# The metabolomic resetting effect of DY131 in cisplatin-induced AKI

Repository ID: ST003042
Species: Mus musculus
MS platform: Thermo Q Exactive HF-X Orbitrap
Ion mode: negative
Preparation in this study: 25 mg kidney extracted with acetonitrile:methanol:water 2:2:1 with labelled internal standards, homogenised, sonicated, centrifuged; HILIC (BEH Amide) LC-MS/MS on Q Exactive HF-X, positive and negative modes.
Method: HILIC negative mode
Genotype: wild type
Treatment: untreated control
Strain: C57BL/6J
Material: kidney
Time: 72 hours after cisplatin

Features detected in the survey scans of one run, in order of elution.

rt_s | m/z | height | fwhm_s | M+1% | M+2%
468 | 376.979 | 2.0e4 | 7 | - | -
468 | 180.066 | 1.9e4 | 4 | - | -
468 | 437.034 | 1.8e4 | 5 | - | -
468 | 384.995 | 1.5e4 | 6 | - | -
468 | 108.044 | 1.2e4 | 8 | - | -
469 | 243.027 | 1.2e5 | 4 | - | -
469 | 184.985 | 5.6e4 | 6 | - | -
469 | 378.080 | 4.8e4 | 5 | - | -
469 | 476.093 | 3.7e4 | 8 | - | -
469 | 455.046 | 3.5e4 | 7 | - | -
469 | 209.030 | 2.6e4 | 8 | - | -
469 | 330.996 | 2.4e4 | 11 | - | -
469 | 282.251 | 2.0e4 | 10 | - | -
469 | 199.001 | 1.3e5 | 8 | - | -
469 | 288.949 | 1.0e5 | 12 | - | -
469 | 195.050 | 5.9e4 | 15 | - | -
469 | 241.022 | 3.4e4 | 4 | - | -
469 | 308.855 | 2.2e4 | 8 | - | -
469 | 158.909 | 2.2e4 | 15 | - | -
470 | 338.039 | 7.9e4 | 6 | - | -
470 | 189.039 | 7.3e4 | 3 | - | -
470 | 497.023 | 4.3e4 | 4 | - | -
470 | 587.029 | 3.6e4 | 6 | - | -
470 | 310.854 | 3.0e4 | 12 | - | -
470 | 287.953 | 2.5e4 | 11 | - | -
470 | 86.023 | 2.4e4 | 12 | - | -
471 | 311.001 | 1.3e5 | 5 | - | -
471 | 275.125 | 7.9e4 | 4 | - | -
471 | 160.910 | 2.6e4 | 24 | - | -
472 | 296.968 | 3.5e4 | 6 | - | -
472 | 181.985 | 2.4e4 | 10 | - | -
473 | 266.958 | 1.6e5 | 7 | - | -
473 | 168.990 | 1.4e5 | 7 | - | -
473 | 257.006 | 4.0e4 | 22 | - | -
474 | 98.955 | 2.6e5 | 11 | - | -
474 | 131.034 | 1.1e5 | 67 | - | -
474 | 236.956 | 7.9e4 | 8 | - | -
474 | 445.017 | 6.7e4 | 5 | - | -
474 | 135.044 | 4.9e4 | 10 | - | -
474 | 208.001 | 3.1e4 | 7 | - | -
